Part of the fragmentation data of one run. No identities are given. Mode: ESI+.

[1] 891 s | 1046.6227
226.9528 14
282.1734 12
433.1891 10
434.2000 12
465.1218 13
476.0576 11
487.1468 16
503.1245 11
555.2652 13
604.2678 10
634.8106 15
674.0657 14
728.0319 12
748.5102 11
775.3825 9
776.3738 24
813.3597 10
835.4343 14
919.7829 16
949.4801 13
971.4810 11
974.4873 100
975.4876 64
976.5055 21
977.4966 9
1032.3347 13
1036.8606 12
1042.4969 12
1043.5231 10
1044.5452 10
1044.5944 14

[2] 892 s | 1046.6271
201.2100 3
234.0724 4
277.2070 4
349.1080 4
381.9527 4
388.3112 4
405.1555 4
433.1931 11
434.1952 5
443.2284 4
447.2389 4
500.2752 4
533.2665 4
558.2181 4
632.3047 6
634.3209 4
687.3262 4
724.7427 5
732.5863 5
775.3680 14
803.3975 8
808.6796 4
851.9279 4
884.3959 4
911.3446 4
917.0914 4
918.9728 4
934.5066 4
973.3662 5
974.2651 4
974.4948 100
974.6420 5
975.4968 53
976.4955 18
977.5184 9
1042.5082 6

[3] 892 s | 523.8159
49.9585 36
103.9068 53
137.0988 40
155.0118 37
156.9431 38
172.1026 48
182.0436 47
239.1311 45
244.1242 40
261.1659 36
285.1058 36
291.7577 35
350.7536 36
365.2127 38
385.2152 43
386.4427 40
392.2193 38
401.2296 36
409.0168 39
427.3218 36
449.2488 47
454.2106 47
458.8670 36
484.2721 73
484.7656 69
507.2271 36
514.2286 42
515.3711 50
520.2640 72
520.7500 49
521.2401 100
521.3088 44
521.7460 68

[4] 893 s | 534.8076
128.9600 29
144.1048 32
162.0453 29
181.9926 26
200.1217 31
232.0260 33
234.0829 30
265.9513 28
272.1046 26
282.1061 35
294.3299 25
315.2118 30
343.2021 45
349.1532 29
351.1432 29
353.2292 31
383.1945 25
397.1736 31
399.8275 37
433.1882 41
445.6787 30
446.2588 26
451.1522 26
462.3096 33
466.5472 25
475.6834 32
490.1332 26
493.2577 28
494.2429 30
498.7381 33
499.0295 28
515.2515 31
524.1644 26
531.7326 51
532.2457 46
533.2597 100

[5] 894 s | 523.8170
109.0698 46
121.0660 40
144.1015 47
165.0821 54
173.0645 52
181.1106 59
226.9463 38
265.2576 48
317.0913 51
317.1516 46
350.1654 38
354.1917 44
359.0852 40
360.1420 45
369.6691 40
370.1706 47
377.1763 59
383.1784 41
392.7206 100
394.2129 55
421.2027 44
428.1828 43
465.2286 48
480.9291 47
483.2312 46
484.2764 53
484.7636 52
487.7619 46
503.2763 59
506.5946 53
509.2949 48
511.2460 45
513.2560 47
514.1572 71
520.7625 45
521.2527 64

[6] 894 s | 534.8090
173.1043 38
182.1218 34
189.0570 33
224.0324 38
234.0748 34
245.1144 37
247.0939 44
262.1054 40
275.1733 45
283.2275 35
284.1024 36
314.0861 34
337.1678 32
343.1583 31
343.1964 35
349.1606 38
354.0756 38
383.1834 39
387.6689 40
393.4151 44
408.1566 37
421.1899 36
460.1347 31
461.7456 33
463.1366 40
474.2441 32
479.2894 35
480.2921 40
496.8098 32
498.7502 39
515.2568 41
531.7197 36
531.7518 43
532.2509 67
532.7298 34
533.2534 100

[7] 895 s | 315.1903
169.0876 57
171.0074 81
172.0116 86
189.0193 100
193.1052 92
196.1747 76
199.0873 59
203.1740 70
213.0531 75
224.0265 59
243.0840 91
254.2180 60
258.0945 64
269.2335 59
270.2042 73
273.9202 79
291.7038 65
313.2257 84
313.3690 52

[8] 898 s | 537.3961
141.0536 59
142.0576 54
149.1245 65
186.0831 70
194.0756 58
199.0956 52
223.0563 55
236.1308 55
240.1665 72
253.0071 51
262.1387 68
268.9720 61
278.1823 80
303.1291 63
304.2875 61
305.1595 52
312.8350 63
323.2284 61
333.1016 61
337.1457 51
337.6795 54
390.2750 54
407.0031 68
437.1908 55
440.0835 61
490.0852 52
490.2879 63
505.3274 54
526.0485 55
534.3062 56
534.7291 69
534.7710 100
535.2386 61
535.2812 75
535.7379 73
535.8531 54

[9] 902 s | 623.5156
115.0860 8
135.0119 6
135.1207 6
141.0702 5
175.0500 5
188.9884 5
193.9814 5
199.9221 7
202.9841 4
249.1408 5
308.2092 5
320.1641 9
321.1584 5
322.0043 6
323.0623 7
323.2182 100
324.2190 36
325.2275 10
325.8909 6
329.7104 5
337.1332 5
351.0298 5
362.9193 4
367.1401 5
409.2225 7
450.1777 6
489.1516 5
540.2480 5
542.9807 5
556.2501 8
577.7694 5
580.3508 6
610.0937 5
610.5165 5
615.3502 5
621.4078 7

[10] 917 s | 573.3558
114.1515 19
166.0657 22
166.1221 27
173.0784 22
187.1056 29
202.0894 36
212.0885 24
217.1075 24
270.9673 21
321.1661 22
360.0064 22
408.2535 21
413.0286 23
444.3155 23
445.1759 21
447.1769 23
453.7495 21
488.2813 20
496.8459 26
503.2813 22
515.2581 28
521.2673 31
524.2524 24
524.7766 32
525.2736 24
531.2379 21
532.2527 22
533.2646 100
536.6645 20
539.2455 21
550.0817 24
562.3133 26
562.7806 29
570.2889 20
570.4553 22
571.2161 24

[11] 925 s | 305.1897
149.0212 100
150.0278 68
189.1393 75
196.8781 72
206.0899 68
219.8522 66
239.8309 100
245.0930 79
245.1553 75
258.8368 74
271.2131 70
302.9149 75
303.1442 87
303.3099 77

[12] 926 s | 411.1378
140.9594 62
162.8271 61
269.1293 58
275.7650 62
325.1841 58
347.3932 58
357.3154 78
367.2400 64
368.0948 62
406.2094 100
409.2797 56

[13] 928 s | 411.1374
97.0984 50
123.0825 36
151.0509 34
155.8335 36
163.1878 34
166.1196 53
176.1606 35
203.1433 35
220.2684 58
226.0659 36
227.1115 34
234.9857 33
236.1312 43
261.1766 39
264.0244 42
295.9650 38
305.8976 40
317.9890 44
323.0915 32
324.3340 34
333.0477 52
352.8576 47
352.9010 34
359.2553 36
369.0614 34
370.3012 39
371.1741 100
374.1371 33
383.1838 37
383.4526 38
391.0624 37
394.6758 35
396.3184 34
406.2814 37
408.7442 39
409.2514 35

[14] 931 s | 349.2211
138.9179 45
152.8686 37
157.0854 35
162.0961 46
207.0219 46
216.9839 51
221.1165 33
224.0680 39
225.9967 31
249.1094 33
250.1439 39
279.1557 32
283.0966 46
289.1766 32
291.1932 44
305.1595 32
306.9770 34
309.2827 52
311.1546 43
321.1762 34
333.1015 36
333.2759 38
341.8063 40
342.1155 36
347.2215 100

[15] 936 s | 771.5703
128.9489 65
133.9849 53
226.9433 100
245.1487 54
305.0138 62
305.2050 54
345.9290 56
384.1502 57
449.2791 56
454.1986 56
471.1806 54
507.2310 71
546.3067 54
582.5059 76
602.0588 60
651.5677 63
753.4079 60
754.0308 59
767.8601 63
768.3148 57
770.0566 51

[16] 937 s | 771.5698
174.0880 96
180.1747 88
191.1840 90
201.0243 80
226.9572 73
271.0821 80
271.3410 100
290.9874 82
294.1874 82
327.2907 78
358.2076 86
362.9164 71
428.8550 84
477.2814 59
491.1796 88
493.3433 76
542.8614 82
583.7853 78
602.2264 73
661.0522 82
670.0579 78
694.3432 71
731.9154 78
733.0035 82
767.5359 88
769.2186 76

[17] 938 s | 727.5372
107.9710 61
109.0283 47
172.0874 60
173.0757 47
286.9915 69
320.8557 100
397.3025 59
427.1664 52
451.3530 48
520.2225 55
548.7239 51
583.3519 51
685.4313 100
686.8582 56
688.4291 53
691.2780 53
692.4349 47
705.7217 59
714.1532 49
714.5415 51
719.5297 63

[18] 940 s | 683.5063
80.0845 83
162.0913 96
173.0730 87
178.0835 66
215.0916 72
228.8723 68
243.1182 94
261.0189 79
267.1736 72
275.3253 85
285.2308 93
297.2468 91
304.9652 66
365.1602 74
369.1109 74
373.1559 100
379.1740 74
380.0810 81
385.2395 77
388.9123 75
428.8628 75
444.7222 72
458.1136 77
467.2104 75
473.3520 70
517.2534 66
521.4727 62
540.2625 81
553.8079 94
556.1475 89
590.8361 70
601.7172 72
616.4919 68
626.1955 72
627.5159 68
643.8589 68

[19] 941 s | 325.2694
137.0968 66
166.1041 82
192.1951 61
195.1726 72
197.1461 57
209.1956 74
251.9386 90
265.2157 62
265.2481 64
267.1477 64
267.2680 66
276.0987 100
285.2774 80
286.3011 59
302.1773 61
307.2356 79
308.1013 74
323.1568 54
323.2416 69

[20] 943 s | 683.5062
131.0524 35
141.0207 30
142.9320 35
142.9487 29
156.9783 29
259.1155 35
276.1283 30
294.1239 58
295.1426 48
297.2447 100
313.1516 73
346.1512 31
365.1790 34
368.1866 36
369.1146 35
370.2051 42
371.1595 47
372.1645 29
381.3235 32
387.1883 32
394.2248 34
406.3613 32
427.2238 29
437.2494 33
459.2131 31
497.2403 31
535.3548 36
540.2438 36
547.2468 30
597.3140 31
608.3765 41
608.4632 31
664.3353 31
664.3904 47
667.2316 30
680.3975 32

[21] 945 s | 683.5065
154.0128 55
183.9880 47
199.0959 48
265.8255 69
287.1569 45
289.0790 45
292.1427 48
293.1305 48
295.1339 77
297.2377 87
301.1360 45
322.9413 55
328.1481 54
337.2319 45
337.2596 67
342.1861 45
351.1721 50
371.1624 100
371.2440 52
372.9601 45
492.9055 50
535.3290 55
549.1766 48
558.7323 67
562.0019 48
572.9965 48
590.4060 47
608.3788 95
609.3822 49
630.8311 48
640.8077 54
649.3757 51
655.7919 51
665.3929 91
678.1755 50
681.2993 47

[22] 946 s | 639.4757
120.0783 5
121.1515 4
199.0958 4
199.1745 3
217.1044 4
230.1119 3
243.1400 4
282.7121 3
300.6708 3
323.2648 4
325.1695 4
325.2346 52
326.2403 5
326.2902 4
327.2220 3
333.3891 3
334.1708 3
337.0329 3
337.0731 3
337.2354 100
337.7055 4
338.2399 27
341.1301 3
352.2282 3
365.3162 4
391.2043 3
466.2387 3
509.2728 3
513.2574 3
553.2897 6
570.6927 3
609.0773 3
627.7155 3
635.2507 3
636.4529 5

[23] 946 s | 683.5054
124.9353 64
143.0535 100
155.0072 67
207.0079 73
214.1178 67
254.0595 86
282.2739 64
285.1871 62
295.1335 84
297.2460 66
300.9607 59
302.9562 67
313.1396 80
316.1779 61
323.9397 77
325.2234 61
341.1559 61
361.0152 58
367.1863 62
370.2551 62
371.2208 66
372.2184 61
384.1582 59
416.8921 62
421.9871 69
439.5373 75
479.1111 92
479.1503 59
536.3596 67
551.3191 66
559.4944 62
590.3380 66
610.3818 61
623.2208 61
664.4029 95
681.6857 66

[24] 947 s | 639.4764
155.0591 8
170.0931 9
186.0858 7
195.2002 8
197.0341 8
206.1009 8
223.1050 11
226.9432 8
245.0146 7
259.1185 7
314.1706 9
321.2584 8
325.2351 34
329.2356 7
333.1707 8
335.9519 8
336.1452 8
337.0910 8
337.2323 100
338.2379 16
339.2408 8
365.2745 10
377.2960 9
416.2790 12
443.2289 9
457.6703 8
484.2999 9
495.4365 12
519.2682 8
526.7106 11
527.9263 7
541.2848 8
580.7388 7
636.2252 7
636.3758 7
637.4458 11

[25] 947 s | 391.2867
97.0531 47
129.9837 61
149.0235 65
150.0300 59
269.0145 79
289.3561 59
294.1698 53
299.0541 100
300.1358 47
308.0136 52
313.1027 51
325.2306 55
326.2323 64
333.1852 56
336.1015 63
351.1604 57
353.4241 52
354.0979 75
356.7544 51
388.4097 47
389.3123 55
389.3398 56

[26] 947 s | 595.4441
106.0787 42
139.8249 42
170.1476 36
184.1029 50
188.0703 43
200.1022 53
226.9453 37
241.1576 39
262.0969 47
283.2274 53
294.2483 45
298.3085 100
301.1503 41
329.1469 38
333.1525 39
337.2481 42
347.1589 48
349.1902 38
353.2520 45
394.1021 43
434.1998 37
437.7778 37
469.2383 39
484.8256 42
487.1773 42
509.2656 45
510.2716 55
514.8386 47
534.1729 53
538.8057 48
541.0857 41
546.5297 48
550.1882 43
575.4183 48
577.1382 42
586.3210 48

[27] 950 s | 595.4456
193.1068 51
217.1104 43
227.0755 40
237.1446 47
244.1248 43
254.1357 44
292.9937 40
296.8285 43
297.2401 42
338.2408 46
362.1999 46
404.2101 41
414.6926 40
424.8293 48
428.1420 45
455.1156 42
457.2963 43
469.2347 57
492.0486 42
505.7175 43
505.8787 40
509.2658 100
511.2826 47
537.8876 41
543.2692 49
549.3817 41
552.0579 46
579.3118 54
581.3638 45
591.3057 48
592.3002 68
592.4184 52
592.8154 47
593.0298 46
593.3184 41
593.4971 50

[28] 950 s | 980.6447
226.9435 21
282.9565 22
286.9933 29
337.1390 36
337.2230 24
371.2170 24
411.2064 22
429.8362 22
493.8691 23
497.7601 25
517.4257 22
520.2227 21
520.2681 41
542.3418 24
602.2421 21
610.3176 22
611.3365 21
669.1511 28
669.2747 26
698.2868 22
764.4123 26
780.9869 24
782.4241 29
783.4372 31
852.4703 21
881.4653 100
882.4554 68
884.4615 24
888.1546 23
910.9384 24
927.5320 21
932.7217 22
944.0187 21
959.5511 21
974.8347 22
977.8445 25

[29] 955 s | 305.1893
95.9795 30
102.1132 41
108.0203 30
129.9857 37
137.1360 48
138.1610 35
149.0205 100
159.1247 31
161.0788 39
170.0642 37
193.1894 41
212.2110 44
241.0459 37
285.2393 72
286.2388 28
303.1896 32

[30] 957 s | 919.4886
110.0527 5
126.9046 5
176.9918 13
177.9926 5
184.9009 6
194.9989 7
195.8955 5
203.0503 9
261.1276 5
265.0089 6
283.0137 6
307.0113 4
321.1613 5
338.2495 4
357.0530 100
358.0596 20
359.0527 5
365.1089 5
399.0673 4
427.0540 7
499.2602 5
515.2078 4
519.1061 13
519.2194 5
520.1074 7
601.2391 10
603.3250 6
604.3229 4
609.8122 4
660.1694 5
666.2944 4
718.4387 5
757.3380 34
758.3401 13
759.3355 11
886.2780 4

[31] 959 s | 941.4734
121.0636 32
168.1776 34
198.9721 100
217.9817 34
264.9170 27
265.9546 31
274.1472 31
284.3402 27
285.2370 31
430.9005 28
494.2086 28
541.0991 34
551.3461 30
629.0463 27
638.8478 34
757.3616 34
765.1921 30
765.3869 79
765.4619 34
766.3839 40
767.3848 43
805.1859 28
891.9348 31
924.8770 36

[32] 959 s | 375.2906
175.2237 100
181.8155 89
228.1796 60
250.1312 81
251.1142 84
262.7414 77
271.1239 87
278.7866 69
289.1697 60
373.1695 53

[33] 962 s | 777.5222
95.0850 28
109.1010 29
115.9682 31
118.1278 28
137.1177 26
204.1372 32
226.9489 45
316.2628 45
323.9898 25
347.1518 26
391.2063 40
391.8969 34
392.2359 40
409.2182 71
410.2162 46
437.1663 33
466.3805 33
469.2431 28
520.4040 27
575.3080 43
576.3310 28
593.3361 100
594.3333 25
594.9698 28
665.8188 28
679.9488 26
712.1866 28
726.8245 31
756.0436 26
775.2294 26

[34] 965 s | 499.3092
136.0801 62
145.0621 45
167.8578 47
173.0178 55
193.1008 60
205.0559 55
206.0426 45
207.0791 49
219.0468 74
223.1335 54
231.0450 49
249.1250 53
267.1570 59
334.8218 51
345.4254 46
365.2966 53
377.1478 97
378.1473 62
379.1581 100
388.8528 64
391.1915 47
392.9767 55
395.1615 87
396.1413 56
398.1336 83
401.2457 55
401.3015 46
433.1344 46
452.9901 56
455.3011 60
456.3191 63
479.2707 58
485.4566 63
496.3465 56
497.3030 99
497.3773 86

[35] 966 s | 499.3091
137.0662 38
154.0420 38
167.0773 46
167.1467 56
206.0442 40
217.1039 38
240.1477 42
278.1323 34
278.9992 35
320.3312 46
336.9590 40
362.9181 39
367.0634 39
368.2350 37
376.0209 34
377.1575 37
378.1528 42
390.9823 36
396.1390 37
396.6541 38
396.9872 37
428.1285 37
435.2159 37
455.1654 36
455.3140 51
456.3257 39
458.3597 35
473.2904 35
479.2961 35
480.2826 45
495.8114 37
496.2977 27
496.8265 38
497.2466 100
497.2943 33
497.3274 36

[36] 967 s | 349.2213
59.9713 86
119.0510 74
159.1200 100
216.0644 67
221.1492 79
228.7999 70
237.1749 65
239.7442 86
242.1724 100
287.2065 72
323.8928 63
324.6562 68
329.2372 79
347.2596 91

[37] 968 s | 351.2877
59.0364 4
138.0187 4
144.1122 4
155.0394 3
157.0706 3
188.9995 3
191.1260 4
204.0888 3
210.0196 4
225.1599 4
226.9523 3
227.0543 4
241.1083 3
243.0250 4
261.9778 4
268.1145 4
277.1081 4
279.0097 3
290.8376 4
295.0992 4
307.0540 4
321.2657 4
339.8813 3
340.6670 3
344.8971 3
348.9599 3
349.1817 100
349.2313 11
349.2723 4

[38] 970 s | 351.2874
57.9556 8
108.1447 7
168.0849 7
180.1022 7
197.9656 7
214.8726 7
226.9493 8
271.1177 15
272.1411 9
289.1260 9
295.1846 8
307.1393 5
312.1461 6
313.1310 7
313.2120 8
320.0788 8
330.1444 7
335.1718 7
336.3132 6
342.2446 9
349.1820 100

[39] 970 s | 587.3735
135.0028 58
226.9512 85
249.1818 49
259.1627 85
310.1271 95
342.2372 65
343.2173 70
349.1735 46
371.1246 53
386.1890 61
401.2182 54
421.1899 72
429.3202 61
433.1969 58
454.2579 57
482.3486 50
483.2232 100
487.7311 66
487.7598 66
488.3731 69
493.2231 54
493.2717 54
520.2792 57
521.2330 41
522.1031 53
537.7696 69
538.3163 58
538.8105 50
547.2426 42
566.0046 58
566.5444 51
582.3102 73
584.8138 72

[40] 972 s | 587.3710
156.0645 69
165.1077 65
181.0678 83
212.0901 93
222.1004 78
223.1129 80
249.1159 81
361.8701 76
362.1768 65
374.2483 94
392.8863 100
411.2060 76
429.7698 74
454.2664 74
484.2339 93
487.7576 87
488.2500 80
492.2336 67
493.2590 93
517.2532 74
522.2305 65
522.2942 74
539.2820 70
542.0215 65
549.3439 81
553.8251 70
576.8234 96
582.3022 83
584.3615 76
584.7946 76
585.4734 80

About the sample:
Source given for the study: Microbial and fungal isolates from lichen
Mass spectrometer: maXis
Material: agar culture extract
Dataset: Lichen isolates
